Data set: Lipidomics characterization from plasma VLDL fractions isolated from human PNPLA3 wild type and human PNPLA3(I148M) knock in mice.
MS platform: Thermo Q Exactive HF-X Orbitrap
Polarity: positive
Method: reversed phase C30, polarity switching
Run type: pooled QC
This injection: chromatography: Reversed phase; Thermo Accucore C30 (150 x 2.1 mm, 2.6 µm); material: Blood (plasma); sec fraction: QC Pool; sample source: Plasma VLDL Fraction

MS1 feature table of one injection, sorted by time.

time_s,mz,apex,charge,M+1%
1170,344.2278,3.4e5,-,-
1170,740.5775,3.2e5,-,-
1170,509.4744,2.5e5,-,-
1170,425.2872,2.5e5,-,-
1170,356.2851,2.4e5,-,-
1170,307.2489,2.3e5,-,-
1171,531.5251,7.2e5,-,-
1171,249.1706,2.9e5,-,-
1171,674.7003,2.8e5,-,-
1171,283.2128,2.6e5,-,-
1171,309.1304,2.6e5,-,-
1171,739.7040,2.3e5,-,-
1172,243.1451,3.5e5,-,-
1172,272.9697,2.1e5,-,-
1173,1350.3738,1.0e6,1,119
1173,746.7586,3.1e5,-,-
1173,309.2031,2.2e5,-,-
1173,757.6937,2.2e5,-,-
1174,337.2344,2.2e5,-,-
1175,1013.7921,9.2e5,1,78
1175,963.6842,3.7e5,-,-
1175,266.1475,2.7e5,-,-
1175,241.1294,2.6e5,-,-
1175,248.1240,2.5e5,-,-
1175,231.1351,2.5e5,-,-
1175,323.1451,2.4e5,-,-
1175,226.1298,2.2e5,-,-
1175,420.3317,2.2e5,-,-
1176,248.1868,2.7e5,-,-
1176,295.1877,2.6e5,-,-
1177,866.7237,1.1e6,1,64
1177,1063.8088,6.3e5,1,63
1177,233.0784,5.8e5,-,-
1177,604.5467,5.1e5,-,-
1177,207.0853,3.4e5,-,-
1177,582.5644,3.3e5,-,-
1177,1013.6993,2.7e5,-,-
1177,327.1775,2.5e5,-,-
1177,385.2925,2.3e5,-,-
1178,455.3773,3.2e5,-,-
1178,871.6802,3.1e5,-,-
1178,593.5897,3.0e5,-,-
1178,339.1773,2.3e5,-,-
1178,393.3329,2.3e5,-,-
1179,269.0645,3.6e5,-,-
1179,248.1353,2.3e5,-,-
1180,816.7085,8.3e5,1,63
1180,406.2929,2.9e5,-,-
1180,506.5128,2.8e5,-,-
1180,283.2128,2.6e5,-,-
1181,328.2539,5.6e5,-,-
1181,740.7017,3.3e5,-,-
1181,549.4819,2.4e5,-,-
1181,542.4265,2.3e5,-,-
1182,898.6981,3.8e5,-,-
1182,409.3119,3.7e5,-,-
1182,381.1494,3.1e5,-,-
1182,605.5474,3.0e5,-,-
1182,224.8387,2.7e5,-,-
1182,717.6704,2.5e5,-,-
1183,562.5753,7.3e5,-,-
1183,917.7433,4.0e5,-,-
1183,237.1334,2.9e5,-,-
1183,227.1866,2.7e5,-,-
1183,241.2022,2.6e5,-,-
1183,325.1982,2.4e5,-,-
1183,629.6341,2.3e5,-,-
1183,340.3321,2.3e5,-,-
1183,686.6553,2.1e5,-,-
1184,255.1814,3.7e5,-,-
1184,265.1656,2.6e5,-,-
1184,311.1823,2.5e5,-,-
1184,309.2278,2.3e5,-,-
1184,518.2599,2.2e5,-,-
1184,757.6932,2.1e5,-,-
1184,791.6922,4.2e5,-,-
1185,332.1488,2.7e5,-,-
1186,269.1605,2.1e5,-,-
1187,226.1297,2.1e5,-,-
1187,219.1449,2.1e5,-,-
1188,1425.3917,9.3e5,1,107
1188,517.2563,5.7e5,-,-
1188,231.1451,3.7e5,-,-
1188,204.1173,3.3e5,-,-
1188,425.3663,3.2e5,-,-
1188,242.1868,2.9e5,-,-
1188,221.1758,2.5e5,-,-
1188,267.1567,2.4e5,-,-
1188,265.2385,2.3e5,-,-
1188,414.2693,2.1e5,-,-
1189,1424.3910,6.5e5,-,-
1189,989.7007,4.9e5,1,46
1189,295.2127,2.3e5,-,-
1191,1072.9421,2.8e5,-,-
1191,475.4624,2.3e5,-,-
1191,995.7890,8.3e5,1,44
1191,596.5798,3.1e5,-,-
1191,279.1814,2.7e5,-,-
1192,634.6347,8.3e5,-,-
1192,232.1544,2.6e5,-,-
1192,268.1760,2.4e5,-,-
1192,568.5483,2.1e5,-,-
1193,873.6944,9.7e5,1,68
1193,939.7757,3.6e5,1,65
1193,235.1300,3.4e5,-,-
1193,847.6790,2.9e5,-,-
1193,844.7295,2.8e5,-,-
1194,989.7960,8.5e5,1,86
1194,897.6947,6.3e5,-,-
1194,786.6847,6.3e5,-,-
1194,374.3027,5.6e5,-,-
1194,732.7248,3.5e5,-,-
1194,705.6919,2.7e5,-,-
1194,409.1982,2.6e5,-,-
1194,643.6498,2.5e5,-,-
1195,814.7144,2.9e5,-,-
1195,549.4813,2.7e5,-,-
1195,388.2541,2.7e5,-,-
1195,483.2718,2.7e5,-,-
1195,550.5395,2.5e5,-,-
1196,605.5781,5.4e5,-,-
1196,406.3290,5.2e5,-,-
1196,635.6366,3.3e5,-,-
1196,939.6844,3.1e5,-,-
1196,313.9961,3.1e5,-,-
1196,290.2337,2.8e5,-,-
1196,369.3497,2.8e5,-,-
1196,663.6686,2.6e5,-,-
1196,248.0452,2.5e5,-,-
1196,579.5735,2.5e5,-,-
1196,219.0858,2.4e5,-,-
1196,707.4911,2.2e5,-,-
1197,744.6719,4.8e5,-,-
1197,266.1726,3.7e5,-,-
1197,546.2855,3.4e5,-,-
1197,231.1591,3.2e5,-,-
1197,740.5775,3.1e5,-,-
1197,311.2556,2.8e5,-,-
1197,340.3322,2.6e5,-,-
1197,339.1774,2.3e5,-,-
1198,735.6374,2.9e5,-,-
1198,830.7170,3.6e5,-,-
1198,575.5874,3.3e5,-,-
1198,241.0956,3.0e5,-,-
1198,577.5128,2.9e5,-,-
1198,733.7232,2.8e5,-,-
1198,923.8546,2.5e5,-,-
1198,730.6590,2.4e5,-,-
1198,746.5630,2.3e5,-,-
1198,686.6562,2.2e5,-,-
1198,603.6181,2.2e5,-,-
1199,965.7920,7.3e5,-,-
1199,1020.8008,4.9e5,-,-
1199,901.7168,4.1e5,-,-
1199,255.0749,3.4e5,-,-
1199,212.1586,2.9e5,-,-
1199,202.1379,2.5e5,-,-
1199,510.4040,2.4e5,-,-
1199,323.1823,2.2e5,-,-
1200,877.7831,7.2e5,1,62
1200,965.6999,6.8e5,1,73
1200,310.2350,6.7e5,-,-
1200,300.2017,3.9e5,-,-
1200,269.1971,2.9e5,-,-
1201,545.5407,7.4e5,-,-
1201,748.5240,4.4e5,-,-
1201,224.8387,3.3e5,-,-
1201,260.1352,3.2e5,-,-
1201,791.6912,3.1e5,-,-
1201,393.3327,2.8e5,-,-
1201,882.7394,2.7e5,-,-
1201,406.2930,2.3e5,-,-
1202,269.1720,3.6e5,-,-
1202,455.3771,3.0e5,-,-
1202,205.0748,2.9e5,-,-
1202,248.1351,2.3e5,-,-
1202,671.6809,2.3e5,-,-
1203,1498.4077,5.1e5,1,132
1204,390.2978,3.6e5,-,-
1204,512.3011,2.9e5,-,-
1204,414.2694,2.3e5,-,-
1205,257.1606,2.7e5,-,-
1205,248.1867,2.3e5,-,-
1205,273.1669,7.9e5,-,-
1205,785.6880,5.4e5,-,-
1205,546.5443,3.5e5,-,-
1205,301.1618,2.7e5,-,-
1205,774.7889,2.7e5,-,-
1206,966.7962,6.7e5,-,-
1206,437.1934,3.6e5,-,-
1206,256.1755,3.1e5,-,-
1206,235.1300,3.0e5,-,-
1206,694.6899,2.6e5,-,-
1206,212.1493,2.5e5,-,-
1206,686.6551,2.2e5,-,-
1206,518.2600,2.2e5,-,-
1206,255.2177,2.2e5,-,-
1207,873.6949,1.0e6,1,59
1207,999.7413,8.3e5,1,89
1207,1065.8242,5.9e5,1,61
1207,939.7775,5.1e5,-,-
1207,924.7138,4.1e5,-,-
1207,632.5779,4.0e5,-,-
1207,770.6895,3.9e5,-,-
1207,571.4616,3.4e5,-,-
1207,652.6424,3.3e5,-,-
1207,309.2030,2.7e5,-,-
1207,332.1486,2.3e5,-,-
1208,973.7262,7.7e5,1,65
1208,376.3184,6.2e5,-,-
1208,221.1397,4.5e5,-,-
1208,989.7927,3.8e5,-,-
1208,635.6366,2.9e5,-,-
1208,381.1491,2.8e5,-,-
1208,857.8796,2.5e5,-,-
1208,847.6787,2.5e5,-,-
1208,400.3211,2.4e5,-,-
1208,265.2021,2.4e5,-,-
1208,341.1933,2.2e5,-,-
1209,1039.8102,4.0e5,-,-
1209,723.5219,3.0e5,-,-
1209,237.1331,2.7e5,-,-
1209,265.0033,2.5e5,-,-
1209,1041.8205,2.3e5,-,-
1209,327.1775,2.3e5,-,-
1211,287.1464,2.5e5,-,-
1211,243.1815,2.2e5,-,-
1211,927.7315,9.5e5,1,29
1211,877.7844,6.7e5,1,68
1211,993.8134,5.1e5,-,-
1211,941.7002,4.3e5,1,80
1211,270.2426,3.4e5,-,-
1211,272.1548,3.3e5,-,-
1211,230.1876,2.9e5,-,-
1211,295.1874,2.9e5,-,-
1211,664.6435,2.1e5,-,-
1212,932.7702,9.7e5,1,63
1212,823.6788,7.2e5,1,58
1212,215.0790,4.7e5,-,-
1212,856.7396,4.5e5,1,67
1212,224.1757,3.5e5,-,-
1212,536.5044,3.0e5,-,-
1212,883.7566,2.7e5,-,-
1212,457.2771,2.4e5,-,-
1212,293.2696,2.2e5,-,-
1213,1250.1364,8.7e5,1,72
1213,1273.1208,3.8e5,-,-
1213,265.2385,2.3e5,-,-
1214,229.1992,3.5e5,-,-
1214,1267.1549,3.5e5,-,-
1214,289.1618,2.3e5,-,-
1215,294.1548,3.8e5,-,-
1215,227.1003,3.2e5,-,-
1216,915.7769,8.0e5,-,-
1216,1573.4291,4.5e5,1,106
1216,679.6352,4.3e5,-,-
1216,210.1601,2.8e5,-,-
1217,573.4872,6.6e5,-,-
1217,211.1804,3.5e5,-,-
1217,1017.8217,3.5e5,-,-
1217,280.0965,2.8e5,-,-
1217,254.1242,2.6e5,-,-
1217,232.1544,2.5e5,-,-
1218,637.6245,3.4e5,-,-
1218,217.6840,3.2e5,-,-
1218,211.0965,3.1e5,-,-
1218,425.3662,2.6e5,-,-
1218,547.4718,2.6e5,-,-
1218,311.2555,2.3e5,-,-
1218,880.7171,1.2e6,1,68
1218,255.0852,3.8e5,-,-
1218,271.2265,3.6e5,-,-
1218,269.1970,3.1e5,-,-
1218,217.6901,2.7e5,-,-
1218,217.9350,2.5e5,-,-
1219,246.1277,4.6e5,-,-
1219,759.7525,4.4e5,-,-
1219,863.6923,4.1e5,-,-
1219,421.3519,3.6e5,-,-
1219,631.6142,3.0e5,-,-
1219,212.1492,2.8e5,-,-
1219,240.1452,2.6e5,-,-
1219,643.6496,2.4e5,-,-
1220,997.8050,1.2e6,-,-
1220,949.7264,1.1e6,1,66
1220,1015.8105,5.4e5,-,-
1220,937.7982,4.2e5,-,-
1220,301.1619,3.4e5,-,-
1220,325.1615,3.4e5,-,-
1220,745.6949,2.7e5,-,-
1220,554.5325,2.6e5,-,-
1220,249.1550,2.4e5,-,-
1221,759.6733,5.8e5,-,-
1221,780.7078,4.0e5,-,-
1221,227.1754,3.7e5,-,-
1221,269.1603,2.9e5,-,-
1221,702.7312,2.5e5,-,-
1221,1072.9428,2.3e5,-,-
1222,917.6982,6.5e5,1,46
1222,1548.3865,6.4e5,1,103
1222,350.2663,5.4e5,-,-
1222,244.1655,4.0e5,-,-
1222,235.1550,3.3e5,-,-
1222,224.4386,3.2e5,-,-
1222,965.0367,3.2e5,-,-
1222,837.5902,2.8e5,-,-
1223,1570.3685,4.6e5,1,89
1223,224.1875,4.5e5,-,-
1223,916.7802,4.2e5,-,-
1223,232.1121,4.0e5,-,-
1223,743.6779,4.0e5,-,-
1223,283.2244,3.9e5,-,-
1223,224.1942,3.5e5,-,-
1223,766.7195,3.4e5,-,-
1223,730.7633,3.0e5,-,-
1223,289.1618,2.8e5,-,-
1223,290.2336,2.6e5,-,-
1223,575.5875,2.2e5,-,-
1224,1565.4137,7.7e5,1,105
1224,680.6731,3.0e5,-,-
1224,857.8793,2.5e5,-,-
1224,752.5209,7.0e5,-,-
1224,393.3329,3.3e5,-,-
1224,415.3026,3.2e5,-,-
1225,882.7559,1.0e6,1,65
1225,336.3259,4.2e5,-,-
1225,919.7571,3.6e5,-,-
1225,369.3500,2.8e5,-,-
1226,732.7239,4.8e5,-,-
1226,279.0932,4.5e5,-,-
1226,315.1774,4.3e5,-,-
1226,254.1242,3.7e5,-,-
1226,765.7198,3.5e5,-,-
1226,255.0748,3.1e5,-,-
1226,239.0800,2.8e5,-,-
1227,931.9161,7.7e5,-,-
1227,935.7891,5.4e5,-,-
1227,705.6916,4.1e5,-,-
1227,333.1880,4.0e5,-,-
1227,643.6498,3.7e5,-,-
1227,807.7268,3.1e5,-,-
1228,601.5189,8.5e5,-,-
1228,875.7562,5.8e5,-,-
1228,224.8401,5.7e5,-,-
1228,236.9419,5.5e5,-,-
1228,267.2178,5.2e5,-,-
1228,597.4875,4.9e5,-,-
1228,241.1657,4.8e5,-,-
1228,213.0867,3.6e5,-,-
1228,686.6565,3.5e5,-,-
1228,272.1546,3.4e5,-,-
1228,791.6896,3.3e5,-,-
1228,550.5388,3.1e5,-,-
1228,629.6346,3.0e5,-,-
1229,213.1345,1.0e6,-,-
1229,967.7162,9.9e5,1,52
1229,236.6908,8.3e5,-,-
1229,255.1061,7.3e5,-,-
1229,236.6983,6.2e5,-,-
1229,1250.1371,6.0e5,1,111
1229,275.1231,5.4e5,-,-
1229,265.0906,4.8e5,-,-
1229,223.1174,4.4e5,-,-
1229,217.6840,4.3e5,-,-
1229,1022.8165,4.2e5,1,102
1229,236.9489,4.1e5,-,-
1229,1039.9487,3.8e5,-,-
1229,381.1489,3.7e5,-,-
1229,205.0749,2.6e5,-,-
1230,647.5033,7.7e5,-,-
1230,963.8126,7.2e5,1,82
1230,230.4382,7.0e5,-,-
1230,987.8121,6.2e5,-,-
1230,891.6843,6.0e5,-,-
1230,689.6410,5.5e5,-,-
1230,317.1566,5.4e5,-,-
1230,976.7986,5.3e5,-,-
1230,303.1796,4.7e5,-,-
1230,207.1240,4.4e5,-,-
1230,623.5030,3.4e5,-,-
1230,211.0965,3.1e5,-,-
1230,603.6180,3.1e5,-,-
1230,217.9352,3.0e5,-,-
1230,295.2125,2.8e5,-,-
1230,265.1657,2.8e5,-,-
1231,230.1872,1.2e6,2,36
1231,230.1945,1.0e6,-,-
1231,230.4452,6.4e5,-,-
1231,610.5956,6.0e5,-,-
1231,209.1535,4.8e5,-,-
1231,853.7274,4.5e5,-,-
1231,229.1546,4.2e5,-,-
1231,217.6896,4.0e5,-,-
1231,951.7999,3.7e5,-,-
1231,260.1352,3.2e5,-,-
1231,571.4606,3.2e5,-,-
1231,345.1881,2.9e5,-,-
1231,282.1174,2.8e5,-,-
1231,588.5903,2.8e5,-,-
1231,253.1271,6.7e5,-,-
